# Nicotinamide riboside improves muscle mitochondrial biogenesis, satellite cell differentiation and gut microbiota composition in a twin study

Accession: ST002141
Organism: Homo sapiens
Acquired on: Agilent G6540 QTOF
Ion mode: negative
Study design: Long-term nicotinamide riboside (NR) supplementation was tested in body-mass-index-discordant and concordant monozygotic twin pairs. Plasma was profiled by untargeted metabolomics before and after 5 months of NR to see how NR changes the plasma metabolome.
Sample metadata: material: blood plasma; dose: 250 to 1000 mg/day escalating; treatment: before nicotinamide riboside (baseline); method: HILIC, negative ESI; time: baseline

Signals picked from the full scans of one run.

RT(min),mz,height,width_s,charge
11.91,328.988,1.0e3,5,-
11.91,247.001,1.0e3,10,-
11.91,370.995,1.0e3,2,-
11.91,820.999,1.0e3,9,-
11.91,726.997,9.8e2,9,-
11.91,909.010,8.8e2,15,-
11.91,212.995,8.1e2,10,-
11.92,619.002,1.3e3,37,-
11.92,575.000,1.2e3,25,-
11.92,638.998,1.1e3,33,-
11.92,420.997,1.1e3,18,-
11.92,733.004,1.1e3,35,-
11.92,352.995,1.1e3,17,-
11.92,647.007,1.0e3,9,-
11.92,785.008,9.5e2,5,-
11.92,951.008,9.3e2,9,-
11.92,831.010,8.4e2,11,-
11.92,941.010,8.0e2,7,-
11.94,639.005,1.2e3,9,-
11.94,452.993,1.2e3,14,-
11.94,433.000,1.1e3,7,-
11.94,855.003,9.1e2,20,-
11.94,610.996,8.7e2,3,-
11.94,764.995,8.2e2,3,-
11.94,961.010,8.1e2,7,-
11.94,975.008,8.0e2,12,-
11.95,306.993,1.1e3,5,-
11.95,620.998,1.1e3,29,-
11.95,739.007,9.9e2,2,-
11.95,873.008,8.7e2,21,-
11.95,744.995,8.5e2,12,-
11.95,1073.011,8.0e2,8,-
11.96,777.001,1.1e3,32,-
11.96,537.005,1.1e3,12,-
11.96,316.992,1.0e3,10,-
11.96,260.998,1.0e3,12,-
11.96,246.982,9.7e2,15,-
11.96,983.008,9.1e2,55,-
11.96,767.009,8.3e2,6,-
11.96,923.010,8.0e2,34,-
11.97,579.003,1.2e3,12,-
11.97,280.985,1.2e3,10,-
11.97,775.009,1.1e3,6,-
11.97,364.996,1.0e3,10,-
11.97,431.001,9.3e2,4,-
11.97,827.004,9.0e2,13,-
11.97,977.011,9.0e2,18,-
11.97,919.014,8.4e2,8,-
11.98,424.998,1.1e3,9,-
11.98,741.002,1.1e3,26,-
11.98,399.000,1.0e3,6,-
11.98,250.996,1.0e3,7,-
11.98,242.989,9.8e2,26,-
11.98,771.008,8.6e2,10,-
11.99,702.998,1.3e3,75,-
11.99,324.991,1.3e3,7,-
11.99,529.003,1.2e3,12,-
11.99,609.003,1.1e3,15,-
11.99,589.001,9.7e2,17,-
11.99,627.008,9.7e2,6,-
12.00,510.995,1.2e3,12,-
12.00,392.995,1.2e3,4,-
12.00,565.002,1.1e3,12,-
12.00,815.007,9.5e2,21,-
12.00,857.003,9.3e2,18,-
12.00,286.994,8.0e2,5,-
12.01,556.994,1.2e3,10,-
12.01,716.999,1.1e3,32,-
12.01,837.001,9.2e2,50,-
12.01,781.000,9.1e2,10,-
12.02,669.002,1.3e3,24,-
12.02,342.992,1.2e3,13,-
12.02,885.010,9.0e2,10,-
12.02,298.998,8.9e2,6,-
12.02,772.998,8.7e2,4,-
12.02,684.993,8.7e2,8,-
12.02,948.998,8.2e2,6,-
12.03,807.007,1.0e3,20,-
12.03,943.009,8.6e2,17,-
12.03,304.992,8.6e2,18,-
12.04,518.999,1.3e3,23,-
12.04,723.003,1.1e3,91,-
12.04,366.993,1.1e3,13,-
12.04,793.010,9.0e2,9,-
12.05,414.997,1.2e3,15,-
12.05,542.997,1.2e3,25,-
12.05,404.998,1.2e3,20,-
12.05,845.007,9.2e2,10,-
12.06,364.988,1.2e3,7,-
12.06,579.000,1.2e3,7,-
12.06,478.994,1.2e3,7,-
12.06,893.005,1.1e3,53,-
12.06,784.998,1.0e3,9,-
12.06,442.992,1.0e3,6,-
12.06,258.981,8.9e2,4,-
12.07,663.005,1.2e3,22,-
12.07,336.990,1.2e3,11,-
12.07,707.002,1.2e3,24,-
12.07,398.997,1.1e3,12,-
12.07,633.006,1.0e3,9,-
12.07,765.004,1.0e3,11,-
12.08,250.993,1.1e3,21,-
12.08,652.995,1.1e3,9,-
12.08,496.997,1.1e3,21,-
12.08,278.990,1.0e3,40,-
12.08,320.998,9.5e2,10,-
12.08,867.012,8.3e2,2,-
12.08,1003.005,8.2e2,13,-
12.08,877.002,8.2e2,15,-
12.09,728.997,1.2e3,8,-
12.09,659.003,1.1e3,20,-
12.09,360.998,1.1e3,3,-
12.09,402.996,1.1e3,26,-
12.09,835.000,1.0e3,9,-
12.09,252.990,9.3e2,17,-
12.10,657.001,1.1e3,30,-
12.10,498.991,9.1e2,6,-
12.10,925.007,8.7e2,32,-
12.10,246.984,8.7e2,6,-
12.10,874.997,8.2e2,7,-
12.11,298.993,1.2e3,4,-
12.11,819.003,9.1e2,16,-
12.11,716.996,8.5e2,3,-
12.11,844.998,8.4e2,3,-
12.12,466.998,1.3e3,9,-
12.12,538.996,1.2e3,23,-
12.12,362.993,1.2e3,15,-
12.12,809.010,8.8e2,14,-
12.12,823.011,8.7e2,13,-
12.12,743.001,8.7e2,10,-
12.12,330.999,8.6e2,4,-
12.12,941.011,8.6e2,7,-
12.12,921.022,8.3e2,4,-
12.12,915.015,8.1e2,4,-
12.12,246.999,8.1e2,7,-
12.13,507.000,1.2e3,13,-
12.13,439.000,1.2e3,13,-
12.13,192.991,9.6e2,62,-
12.13,789.007,9.4e2,16,-
12.14,262.994,1.3e3,20,-
12.14,448.995,1.3e3,15,-
12.14,296.995,1.2e3,18,-
12.14,719.006,8.6e2,14,-
12.15,354.993,1.2e3,27,-
12.15,366.996,1.1e3,2,-
12.15,306.998,1.1e3,6,-
12.15,827.004,1.0e3,13,-
12.15,330.993,9.0e2,11,-
12.15,734.993,8.9e2,7,-
12.15,867.004,8.2e2,14,-
12.16,316.989,1.1e3,13,-
12.16,737.002,1.1e3,31,-
12.17,438.997,1.2e3,21,-
12.17,665.002,1.2e3,24,-
12.17,236.982,1.1e3,7,-
12.17,843.009,9.2e2,10,-
12.17,983.012,8.6e2,16,-
12.18,226.994,1.1e3,15,-
12.19,739.003,1.0e3,21,-
12.19,771.012,9.5e2,6,-
12.19,853.011,8.7e2,10,-
12.20,283.001,1.1e3,9,-
12.20,775.005,1.1e3,17,-
12.20,783.002,1.0e3,14,-
12.21,525.002,9.5e2,7,-
12.21,298.997,8.7e2,10,-
12.22,577.003,1.2e3,10,-
12.22,570.997,1.2e3,41,-
12.22,230.989,1.1e3,32,-
12.22,334.990,1.1e3,7,-
12.22,246.981,1.0e3,9,-
12.22,787.002,9.7e2,24,-
12.22,844.994,8.3e2,7,-
12.22,847.009,8.0e2,25,-
12.23,274.991,1.2e3,18,-
12.23,605.003,1.2e3,9,-
12.23,519.002,1.1e3,7,-
12.23,639.005,1.0e3,9,-
12.23,717.005,9.8e2,13,-
12.23,785.006,9.3e2,7,-
12.23,807.012,9.2e2,5,-
12.23,937.028,8.5e2,5,-
12.24,362.999,9.4e2,6,-
12.25,332.994,1.1e3,4,-
12.25,701.007,9.8e2,9,-
12.25,795.003,9.3e2,48,-
12.25,798.993,9.1e2,5,-
12.25,981.008,9.0e2,7,-
12.25,292.987,8.5e2,7,-
12.26,602.997,1.1e3,15,-
12.26,320.991,1.0e3,4,-
12.26,412.999,1.0e3,4,-
12.27,653.002,1.2e3,17,-
12.27,278.991,8.9e2,17,-
12.28,582.997,1.1e3,2,-
12.28,502.990,1.1e3,4,-
12.28,840.998,9.8e2,8,-
12.28,766.998,9.1e2,6,-
12.29,352.991,1.3e3,4,-
12.29,415.001,1.3e3,9,-
